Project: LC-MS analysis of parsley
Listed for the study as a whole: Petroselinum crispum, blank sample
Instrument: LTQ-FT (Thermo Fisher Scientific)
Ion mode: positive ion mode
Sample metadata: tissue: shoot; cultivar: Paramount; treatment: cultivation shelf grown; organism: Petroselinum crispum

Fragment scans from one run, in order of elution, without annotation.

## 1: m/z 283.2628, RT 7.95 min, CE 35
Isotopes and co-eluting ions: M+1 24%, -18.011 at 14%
267.866 | 42; 267.146 | 126; 265.150 | 1000; 239.266 | 99;
195.154 | 115; 179.154 | 49; 177.137 | 520; 153.079 | 91;
135.103 | 120; 133.002 | 432; 109.119 | 52; 97.054 | 61;
95.071 | 73; 89.042 | 111

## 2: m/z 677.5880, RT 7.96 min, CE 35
649.094 | 895; 556.707 | 276; 477.131 | 342; 427.373 | 309;
369.206 | 1000

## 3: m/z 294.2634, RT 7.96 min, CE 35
275.785 | 26; 253.828 | 26; 253.006 | 135; 249.144 | 1000

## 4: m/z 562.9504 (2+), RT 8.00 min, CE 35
544.897 | 801; 521.875 | 615; 473.308 | 302; 440.428 | 273;
389.676 | 530; 385.044 | 415; 313.158 | 1000; 253.980 | 330

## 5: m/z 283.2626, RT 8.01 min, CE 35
268.196 | 48; 267.115 | 83; 266.304 | 39; 265.222 | 1000;
247.260 | 178; 241.978 | 35; 195.050 | 72; 191.133 | 45;
177.112 | 237; 135.123 | 30; 133.014 | 238; 109.117 | 34;
95.048 | 31; 88.967 | 104

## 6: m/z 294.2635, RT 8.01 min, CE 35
270.978 | 26; 253.894 | 27; 252.888 | 135; 249.162 | 1000

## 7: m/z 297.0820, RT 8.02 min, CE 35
281.147 | 1000; 279.168 | 147; 255.919 | 70; 239.052 | 46

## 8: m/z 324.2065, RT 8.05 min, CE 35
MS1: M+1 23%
268.135 | 1000; 212.101 | 34

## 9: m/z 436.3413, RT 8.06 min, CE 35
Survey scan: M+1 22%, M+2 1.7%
419.501 | 63; 418.876 | 39; 392.145 | 1000; 390.905 | 357;
367.351 | 33; 321.295 | 32; 280.207 | 26; 150.062 | 46

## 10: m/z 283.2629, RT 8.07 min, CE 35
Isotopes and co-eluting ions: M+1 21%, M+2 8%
271.249 | 50; 267.161 | 531; 265.216 | 1000; 255.130 | 75;
247.234 | 470; 213.118 | 61; 177.036 | 401; 163.129 | 59;
135.107 | 242; 133.013 | 468; 109.050 | 47; 95.097 | 55;
88.944 | 197; 86.918 | 57

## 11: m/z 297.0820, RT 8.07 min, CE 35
281.044 | 1000; 279.147 | 161; 255.921 | 25

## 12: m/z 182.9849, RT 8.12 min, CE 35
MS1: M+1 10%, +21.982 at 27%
165.084 | 1000; 159.839 | 972; 155.052 | 195; 150.909 | 57;
147.051 | 120; 138.976 | 434; 136.974 | 93; 123.035 | 309;
104.886 | 616; 94.973 | 74

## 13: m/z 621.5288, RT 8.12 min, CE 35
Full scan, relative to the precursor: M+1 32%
505.377 | 626; 462.850 | 278; 313.280 | 1000

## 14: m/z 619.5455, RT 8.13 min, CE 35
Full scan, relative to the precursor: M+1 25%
605.910 | 1000; 601.440 | 384; 595.247 | 433; 311.263 | 429

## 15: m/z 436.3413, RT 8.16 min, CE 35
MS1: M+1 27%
391.230 | 1000; 390.486 | 99; 260.591 | 30

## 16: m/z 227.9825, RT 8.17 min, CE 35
210.065 | 39; 209.073 | 29; 186.907 | 1000

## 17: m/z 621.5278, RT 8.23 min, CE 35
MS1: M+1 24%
575.111 | 1000

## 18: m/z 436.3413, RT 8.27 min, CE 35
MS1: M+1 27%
391.025 | 1000

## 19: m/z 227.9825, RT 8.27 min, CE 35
209.263 | 46; 186.903 | 1000

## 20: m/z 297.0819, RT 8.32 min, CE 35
281.167 | 1000; 279.118 | 154; 255.920 | 63

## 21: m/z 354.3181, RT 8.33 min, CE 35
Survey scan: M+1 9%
339.140 | 45; 331.116 | 339; 326.358 | 821; 313.256 | 1000;
307.923 | 32; 295.269 | 88; 164.832 | 21

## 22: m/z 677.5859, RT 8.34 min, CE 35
668.337 | 1000; 658.771 | 425; 631.378 | 640; 561.800 | 900;
541.156 | 555

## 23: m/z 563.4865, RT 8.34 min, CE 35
511.573 | 486; 313.331 | 1000; 270.111 | 354; 255.310 | 876;
213.218 | 321

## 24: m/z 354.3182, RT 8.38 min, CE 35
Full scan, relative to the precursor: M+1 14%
339.149 | 24; 335.722 | 54; 331.126 | 384; 313.321 | 1000;
309.019 | 22; 297.974 | 22; 295.326 | 94; 267.175 | 33

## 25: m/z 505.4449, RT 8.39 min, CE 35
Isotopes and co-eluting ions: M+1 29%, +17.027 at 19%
462.291 | 248; 460.492 | 226; 375.019 | 318; 313.185 | 1000;
310.049 | 318; 309.186 | 295; 285.271 | 456; 254.827 | 590

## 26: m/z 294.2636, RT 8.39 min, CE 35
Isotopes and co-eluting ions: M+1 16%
284.968 | 36; 276.007 | 39; 273.340 | 33; 270.760 | 42;
253.929 | 53; 252.950 | 100; 249.018 | 1000

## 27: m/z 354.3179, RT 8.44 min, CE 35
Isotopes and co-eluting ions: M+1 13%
337.209 | 70; 331.121 | 412; 313.302 | 1000; 295.355 | 28;
292.022 | 21

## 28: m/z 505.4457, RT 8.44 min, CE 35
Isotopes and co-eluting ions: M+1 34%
488.258 | 360; 481.885 | 398; 429.350 | 604; 313.114 | 1000;
255.077 | 280; 213.031 | 932

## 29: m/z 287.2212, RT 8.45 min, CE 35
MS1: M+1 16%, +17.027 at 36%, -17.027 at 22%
275.056 | 66; 271.075 | 102; 270.034 | 61; 269.169 | 1000;
245.902 | 407; 241.212 | 189; 226.021 | 87; 225.242 | 193;
223.256 | 76; 202.230 | 76; 199.183 | 81; 188.873 | 66;
185.136 | 66; 161.199 | 76

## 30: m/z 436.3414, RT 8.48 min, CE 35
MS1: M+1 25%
427.804 | 37; 419.485 | 77; 418.345 | 28; 395.892 | 214;
392.081 | 1000; 391.139 | 319; 307.059 | 57; 150.145 | 37
